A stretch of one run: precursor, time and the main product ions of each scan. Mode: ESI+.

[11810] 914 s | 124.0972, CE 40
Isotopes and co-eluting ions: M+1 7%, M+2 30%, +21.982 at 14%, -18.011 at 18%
strong (>30%): 112.0399 121.9109

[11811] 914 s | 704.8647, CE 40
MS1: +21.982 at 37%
strong (>30%): 176.9717 352.9358
medium (5-30%): 98.9847 158.9613
weak (<5%): 99.0911 150.1964 156.1038

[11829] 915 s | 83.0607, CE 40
strong (>30%): 83.0606
medium (5-30%): 55.0546

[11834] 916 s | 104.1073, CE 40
strong (>30%): 86.0604 104.1070
medium (5-30%): 51.3417 69.5947 75.9640

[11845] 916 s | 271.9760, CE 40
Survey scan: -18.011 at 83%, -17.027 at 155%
strong (>30%): 236.9385
medium (5-30%): 110.4014 218.9276 231.6099 254.9493

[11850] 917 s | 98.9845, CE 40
strong (>30%): 98.9845
weak (<5%): 80.9745 82.0289 82.0655

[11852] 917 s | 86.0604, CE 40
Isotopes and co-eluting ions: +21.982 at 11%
strong (>30%): 86.0603
medium (5-30%): 58.0655

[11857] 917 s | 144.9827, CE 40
strong (>30%): 121.9667
medium (5-30%): 53.0821 85.0332 104.8723

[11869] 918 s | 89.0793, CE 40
strong (>30%): 89.0792
medium (5-30%): 62.0137 71.0687 72.0447 72.0810

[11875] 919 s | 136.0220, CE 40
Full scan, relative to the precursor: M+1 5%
strong (>30%): 136.0220
weak (<5%): 64.9360 109.0110

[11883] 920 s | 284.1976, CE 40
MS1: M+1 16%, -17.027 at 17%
strong (>30%): 118.1248 226.1504 230.2115 239.1391

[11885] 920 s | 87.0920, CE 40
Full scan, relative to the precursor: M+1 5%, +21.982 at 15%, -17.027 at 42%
strong (>30%): 70.0654 87.0919

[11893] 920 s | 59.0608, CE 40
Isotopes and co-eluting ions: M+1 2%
strong (>30%): 59.0608
weak (<5%): 58.9642

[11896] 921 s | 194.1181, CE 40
strong (>30%): 158.9612 176.9718
medium (5-30%): 72.0811 98.9845 123.0113
weak (<5%): 71.0730 194.1153

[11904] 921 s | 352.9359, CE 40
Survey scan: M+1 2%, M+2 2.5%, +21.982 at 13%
strong (>30%): 158.9611 176.9718
medium (5-30%): 98.9845

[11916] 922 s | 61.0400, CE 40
strong (>30%): 61.0400
weak (<5%): 50.9655 55.9335 56.6271

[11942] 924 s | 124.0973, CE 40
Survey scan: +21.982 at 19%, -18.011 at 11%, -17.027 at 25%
strong (>30%): 87.4582 90.5107 97.1622 98.8026

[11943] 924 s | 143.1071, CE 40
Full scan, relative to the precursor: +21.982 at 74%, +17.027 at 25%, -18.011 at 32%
strong (>30%): 119.7899

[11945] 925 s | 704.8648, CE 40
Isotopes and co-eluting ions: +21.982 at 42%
strong (>30%): 176.9719 352.9361
medium (5-30%): 60.0750 74.0162 98.9845 155.1460 158.9612 225.1379 232.1048 347.7661 556.4519

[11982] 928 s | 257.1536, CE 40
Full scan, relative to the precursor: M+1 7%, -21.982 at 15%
strong (>30%): 212.0957
medium (5-30%): 212.1178 216.9515 234.9621 238.9369 257.1508
weak (<5%): 72.0812 90.0921 123.0112 198.9413

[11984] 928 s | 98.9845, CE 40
strong (>30%): 98.9845
weak (<5%): 71.0490 80.0479 82.0289

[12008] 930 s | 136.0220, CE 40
strong (>30%): 136.0220
medium (5-30%): 109.0110

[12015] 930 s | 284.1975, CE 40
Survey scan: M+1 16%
strong (>30%): 56.6792 76.4233 85.5642 126.4720 239.1405

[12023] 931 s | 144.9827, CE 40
strong (>30%): 86.7701 121.9662 136.4291

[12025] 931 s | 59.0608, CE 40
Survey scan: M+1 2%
strong (>30%): 59.0608

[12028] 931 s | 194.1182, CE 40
strong (>30%): 158.9612 176.9718
medium (5-30%): 72.0810 98.9845 123.0116
weak (<5%): 71.0733 194.1152

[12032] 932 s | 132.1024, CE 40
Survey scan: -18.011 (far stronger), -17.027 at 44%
strong (>30%): 56.6861 57.0838 113.8795

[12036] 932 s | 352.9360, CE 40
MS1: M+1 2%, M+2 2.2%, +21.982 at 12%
strong (>30%): 158.9612 176.9718
medium (5-30%): 98.9845

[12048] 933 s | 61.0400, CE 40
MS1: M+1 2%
strong (>30%): 61.0400
weak (<5%): 57.2448 58.4709

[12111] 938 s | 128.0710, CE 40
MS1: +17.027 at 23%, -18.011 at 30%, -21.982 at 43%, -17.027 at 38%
strong (>30%): 82.0652 128.0715

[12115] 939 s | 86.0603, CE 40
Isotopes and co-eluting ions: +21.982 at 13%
strong (>30%): 86.0603
medium (5-30%): 58.0655

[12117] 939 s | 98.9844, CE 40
strong (>30%): 98.9846
weak (<5%): 53.0490 82.0289 82.0655

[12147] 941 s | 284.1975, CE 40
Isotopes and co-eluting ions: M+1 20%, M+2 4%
strong (>30%): 121.1127 166.1250 193.1346 239.1395 249.1225
medium (5-30%): 77.9242

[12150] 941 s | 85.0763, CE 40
strong (>30%): 68.0246 85.0763
medium (5-30%): 58.0656

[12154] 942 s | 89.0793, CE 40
strong (>30%): 71.0687 89.0793
medium (5-30%): 72.0447 72.0811

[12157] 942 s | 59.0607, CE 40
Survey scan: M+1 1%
strong (>30%): 59.0607
weak (<5%): 50.0237 56.9726

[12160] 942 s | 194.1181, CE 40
strong (>30%): 158.9612 176.9718
medium (5-30%): 72.0810 98.9845 123.0114
weak (<5%): 194.1153

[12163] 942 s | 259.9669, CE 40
strong (>30%): 236.9511
medium (5-30%): 218.9405

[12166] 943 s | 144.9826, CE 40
strong (>30%): 121.9661
medium (5-30%): 64.5066 90.1131 97.5354 106.0010 139.5618

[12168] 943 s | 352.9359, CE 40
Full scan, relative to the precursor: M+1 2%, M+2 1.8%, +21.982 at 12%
strong (>30%): 158.9612 176.9718
medium (5-30%): 98.9845

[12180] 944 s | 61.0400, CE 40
strong (>30%): 61.0400
weak (<5%): 50.2827 50.9801 52.2142 52.4400 55.0703 58.5918 59.0060

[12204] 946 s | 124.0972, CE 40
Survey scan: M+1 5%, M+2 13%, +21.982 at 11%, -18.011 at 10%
strong (>30%): 112.0398

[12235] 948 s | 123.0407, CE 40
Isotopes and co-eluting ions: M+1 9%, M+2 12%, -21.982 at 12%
strong (>30%): 100.0249
medium (5-30%): 80.0495 81.0700

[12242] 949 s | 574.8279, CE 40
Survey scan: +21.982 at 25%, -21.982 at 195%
strong (>30%): 398.8767 416.8740
medium (5-30%): 198.9541 220.9350 228.9749 574.8302

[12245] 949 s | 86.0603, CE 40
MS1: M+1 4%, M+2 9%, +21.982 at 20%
strong (>30%): 86.0603
medium (5-30%): 58.0656

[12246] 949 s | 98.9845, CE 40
strong (>30%): 98.9845
weak (<5%): 82.0288

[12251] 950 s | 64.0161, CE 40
strong (>30%): 50.1875 50.7383 51.2253 52.1370 52.1621 53.6866 54.5198 58.0430 58.8154 59.8199 62.2901

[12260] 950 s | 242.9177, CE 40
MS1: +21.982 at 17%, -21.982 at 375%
strong (>30%): 224.9072 242.9174
medium (5-30%): 56.7186 60.4843 92.0625 107.6789

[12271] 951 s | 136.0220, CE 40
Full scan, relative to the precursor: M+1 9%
strong (>30%): 136.0220
medium (5-30%): 109.0109

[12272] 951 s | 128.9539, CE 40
strong (>30%): 128.9539
medium (5-30%): 62.9824 68.0767 109.8612

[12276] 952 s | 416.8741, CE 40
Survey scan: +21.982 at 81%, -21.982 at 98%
strong (>30%): 416.8754
medium (5-30%): 50.6325 52.1967 58.7980 393.9149 398.8648

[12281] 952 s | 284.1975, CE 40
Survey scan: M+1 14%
strong (>30%): 224.9073 239.1396 242.9171

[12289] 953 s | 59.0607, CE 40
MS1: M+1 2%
strong (>30%): 59.0607

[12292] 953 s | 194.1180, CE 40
strong (>30%): 158.9612 176.9717
medium (5-30%): 72.0810 98.9844 123.0115
weak (<5%): 71.0732 135.0443 194.1155

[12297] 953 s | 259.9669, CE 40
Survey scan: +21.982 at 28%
strong (>30%): 236.9510
medium (5-30%): 218.9401

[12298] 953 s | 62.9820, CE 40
strong (>30%): 62.9820
medium (5-30%): 56.4969

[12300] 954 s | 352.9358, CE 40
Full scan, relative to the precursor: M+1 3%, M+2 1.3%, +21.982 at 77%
strong (>30%): 158.9610 176.9717
medium (5-30%): 98.9845

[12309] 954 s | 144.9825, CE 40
strong (>30%): 56.6779 58.8811 68.9913 70.1756 71.7474 84.6939 87.9212 121.9666 129.5309

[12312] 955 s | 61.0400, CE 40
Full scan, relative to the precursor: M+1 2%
strong (>30%): 61.0400
weak (<5%): 50.1449

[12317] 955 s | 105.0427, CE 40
strong (>30%): 53.0389 77.0388 95.0493 105.0451
medium (5-30%): 54.0141

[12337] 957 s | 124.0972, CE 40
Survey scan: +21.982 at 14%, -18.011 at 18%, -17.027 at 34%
strong (>30%): 124.0399 124.0871 124.1120
medium (5-30%): 124.0763

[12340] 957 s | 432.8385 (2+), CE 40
strong (>30%): 128.9538 186.9124 286.8815 326.8742 392.8459 432.8383 450.8494
medium (5-30%): 204.9241 285.8751 286.8456 325.8681 366.8674 410.8578
weak (<5%): 391.8348 549.9067

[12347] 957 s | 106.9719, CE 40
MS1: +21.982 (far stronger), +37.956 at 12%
strong (>30%): 62.9820 91.0543
medium (5-30%): 59.9521

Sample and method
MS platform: Thermo Q Exactive HF-X Orbitrap
Preparation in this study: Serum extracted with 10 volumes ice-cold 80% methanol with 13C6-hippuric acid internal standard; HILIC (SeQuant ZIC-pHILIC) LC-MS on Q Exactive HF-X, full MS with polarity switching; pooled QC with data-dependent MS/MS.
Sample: run type: pooled QC; method: positive ion data-dependent MS/MS; material: Blood (serum); chromatography: HILIC; SeQuant ZIC- pHILIC (150 x 2.1mm,5um)
Project: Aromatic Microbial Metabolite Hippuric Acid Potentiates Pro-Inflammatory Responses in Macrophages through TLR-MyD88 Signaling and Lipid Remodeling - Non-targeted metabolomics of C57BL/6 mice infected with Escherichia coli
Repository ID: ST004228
